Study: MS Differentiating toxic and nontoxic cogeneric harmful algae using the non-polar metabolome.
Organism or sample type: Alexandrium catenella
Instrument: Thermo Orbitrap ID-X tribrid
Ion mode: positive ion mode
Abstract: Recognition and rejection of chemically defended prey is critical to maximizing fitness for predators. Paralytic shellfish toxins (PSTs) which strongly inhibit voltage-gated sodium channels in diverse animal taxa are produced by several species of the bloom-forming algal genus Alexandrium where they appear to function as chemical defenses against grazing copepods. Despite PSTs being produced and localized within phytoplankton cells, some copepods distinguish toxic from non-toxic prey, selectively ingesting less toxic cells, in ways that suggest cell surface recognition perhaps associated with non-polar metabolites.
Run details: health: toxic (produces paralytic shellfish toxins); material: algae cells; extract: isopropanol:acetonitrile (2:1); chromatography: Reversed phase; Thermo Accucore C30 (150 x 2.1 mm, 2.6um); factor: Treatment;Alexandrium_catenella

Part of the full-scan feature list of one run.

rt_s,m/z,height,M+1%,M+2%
434,1409.117,4.7e5,-,-
434,800.716,2.1e6,47,-
434,1407.137,1.2e6,96,54
434,843.648,8.7e5,-,-
434,844.651,8.0e5,-,-
434,1891.386,6.1e5,-,-
434,1516.442,5.5e5,85,-
434,856.703,5.0e5,-,-
434,1377.079,4.6e5,-,-
434,857.707,4.5e5,-,-
435,1886.431,2.2e6,57,-
435,1861.424,8.5e5,-,-
435,882.719,6.2e5,-,-
435,1501.967,4.7e5,-,-
435,894.754,4.3e5,-,-
435,786.701,3.0e6,67,21
435,908.770,2.9e6,62,24
435,923.789,1.1e6,27,-
435,1859.407,1.1e6,-,-
435,909.637,8.3e5,60,-
435,1008.859,8.0e5,-,-
435,1365.090,6.6e5,93,-
435,1810.399,4.5e5,-,-
435,1712.305,4.0e5,-,-
436,900.707,2.7e6,58,-
436,876.708,2.5e6,41,21
436,912.765,2.4e6,-,-
436,850.692,1.9e6,67,-
436,908.734,1.7e6,76,-
436,964.796,1.7e6,73,-
436,915.716,1.5e6,-,-
436,1707.350,1.4e6,107,78
436,1764.337,1.2e6,148,97
436,867.705,1.2e6,43,-
436,886.750,9.2e5,-,-
436,1024.781,8.3e5,43,-
436,929.734,7.7e5,-,-
436,917.722,6.3e5,-,-
436,1684.353,6.1e5,-,-
436,819.707,6.1e5,-,-
436,914.771,5.6e5,-,-
436,845.722,4.6e5,-,-
436,999.784,4.5e5,-,-
436,961.651,4.4e5,-,-
436,904.739,4.4e5,-,-
436,883.622,4.3e5,-,-
436,932.828,3.5e6,69,23
436,1376.952,2.4e6,85,39
436,906.812,2.2e6,56,25
436,946.843,1.6e6,83,37
436,868.760,1.5e6,42,-
436,1657.335,1.5e6,94,58
436,1738.320,1.3e6,162,82
436,842.745,8.8e5,50,-
436,279.159,7.3e5,-,-
436,760.622,5.8e5,-,-
436,969.753,4.5e5,-,-
437,890.781,1.0e6,65,-
437,841.689,8.1e5,-,-
437,1632.322,6.1e5,-,-
437,1662.289,5.4e5,103,90
437,832.739,5.1e5,-,-
437,842.724,4.7e5,-,-
437,1550.131,4.4e5,-,-
437,1784.261,4.0e5,-,-
437,883.722,4.0e5,-,-
437,870.755,4.2e6,59,17
437,762.661,2.9e6,46,9
437,791.616,2.6e6,55,-
437,1862.431,1.1e6,73,-
437,920.828,9.6e5,61,-
437,774.661,7.9e5,-,-
437,817.632,7.8e5,68,-
437,944.740,7.7e5,32,-
437,887.754,7.6e5,-,-
437,1836.416,6.3e5,-,-
437,860.734,5.2e5,-,-
437,982.786,5.0e5,-,-
437,957.794,4.6e5,-,-
437,1452.984,4.3e5,131,-
437,1325.026,4.0e5,106,-
438,942.746,3.4e6,-,-
438,882.755,1.8e6,70,22
438,479.392,1.3e6,-,-
438,1020.859,1.0e6,96,-
438,1421.153,8.8e5,110,50
438,981.831,6.2e5,-,-
438,754.635,6.0e5,-,-
438,458.421,6.0e5,-,-
438,698.630,6.0e5,-,-
438,994.843,5.6e5,-,-
438,1011.684,4.6e5,-,-
438,737.608,4.5e5,-,-
438,1911.444,3.8e5,139,-
439,936.765,4.2e6,73,-
439,1045.725,4.0e6,87,35
439,1074.848,3.8e6,76,27
439,995.710,3.5e6,67,25
439,910.750,1.9e6,-,-
439,764.677,1.7e6,60,17
439,896.770,1.3e6,62,-
439,992.791,1.0e6,90,-
439,946.698,5.5e5,-,-
439,942.727,4.3e5,-,-
439,1046.874,3.9e5,-,-
439,1124.864,4.2e6,75,36
439,1068.801,2.3e6,53,-
439,1006.843,1.7e6,94,-
439,834.755,1.6e6,54,-
439,824.713,1.3e6,71,-
439,963.784,9.3e5,-,-
439,848.771,8.3e5,52,-
439,724.645,7.1e5,-,-
439,1379.105,6.4e5,112,52
439,953.742,6.3e5,-,-
439,952.739,6.1e5,-,-
439,839.732,5.8e5,-,-
439,1506.146,5.7e5,59,-
439,1113.837,5.5e5,-,-
439,1046.817,5.4e5,-,-
439,1068.784,5.0e5,-,-
439,1143.369,4.9e5,85,95
440,1303.364,2.8e6,125,104
440,869.663,1.5e6,56,-
440,1402.968,8.1e5,77,-
440,1347.432,7.6e5,113,-
440,1416.031,7.4e5,100,33
440,980.828,7.2e5,-,-
440,1087.852,5.6e5,-,-
440,338.342,5.4e5,-,-
440,1332.379,4.5e5,-,-
440,1590.458,4.4e5,101,-
440,948.802,2.3e6,73,21
440,1888.446,8.6e5,-,-
440,1319.379,7.2e5,-,-
440,1937.459,6.8e5,141,-
440,1317.380,6.5e5,76,-
440,1101.868,4.3e5,-,-
441,1811.413,4.3e6,145,87
441,1327.063,9.8e5,117,46
441,1563.143,5.9e5,84,-
441,970.786,2.5e6,62,-
441,1785.398,2.3e6,170,-
441,1762.400,1.4e6,74,-
441,1816.368,1.4e6,138,-
441,926.723,1.2e6,-,-
441,1735.382,1.0e6,114,95
441,866.781,1.0e6,-,-
441,956.770,1.0e6,-,-
441,1505.142,1.0e6,-,-
441,1018.828,8.9e5,70,-
441,936.656,8.7e5,-,-
441,1510.154,6.8e5,97,-
441,987.666,6.4e5,87,-
441,1741.340,5.2e5,-,-
442,934.786,4.0e6,73,28
442,843.648,1.8e6,-,-
442,955.750,6.7e5,69,-
442,1790.352,5.5e5,169,-
442,715.545,5.2e5,-,-
442,922.786,2.5e6,68,17
442,850.692,2.5e6,66,-
442,913.748,1.8e6,-,-
442,978.870,9.1e5,69,-
442,935.653,8.6e5,-,-
442,750.661,8.0e5,56,-
442,800.677,7.3e5,73,35
443,882.776,4.2e6,60,18
443,1685.366,7.5e5,96,87
443,934.807,6.7e5,59,-
443,1071.741,6.6e5,61,-
443,1137.868,6.1e5,-,-
443,1150.880,5.8e5,-,-
443,936.823,5.6e5,64,-
443,550.417,5.0e5,-,-
443,1691.324,4.3e5,85,-
443,1428.984,4.2e5,-,-
444,872.771,4.0e6,71,13
444,478.389,3.6e6,37,-
444,793.632,2.1e6,57,13
444,492.405,1.7e6,31,-
444,1447.158,8.6e5,83,53
444,887.732,7.9e5,-,-
444,1575.144,5.5e5,82,93
444,1430.046,5.4e5,-,-
444,844.739,4.2e5,71,-
444,953.857,3.8e5,-,-
444,968.761,3.8e6,-,-
444,978.755,3.3e6,47,21
444,815.696,2.7e6,44,26
444,1037.836,7.9e5,-,-
444,1186.901,7.1e5,85,-
444,846.666,7.1e5,-,-
444,971.710,6.4e5,-,-
444,885.774,5.6e5,-,-
444,1063.852,4.3e5,-,-
444,1160.885,4.2e5,67,-
444,1543.113,3.9e5,127,-
445,992.770,4.5e6,68,22
445,919.758,2.8e6,35,-
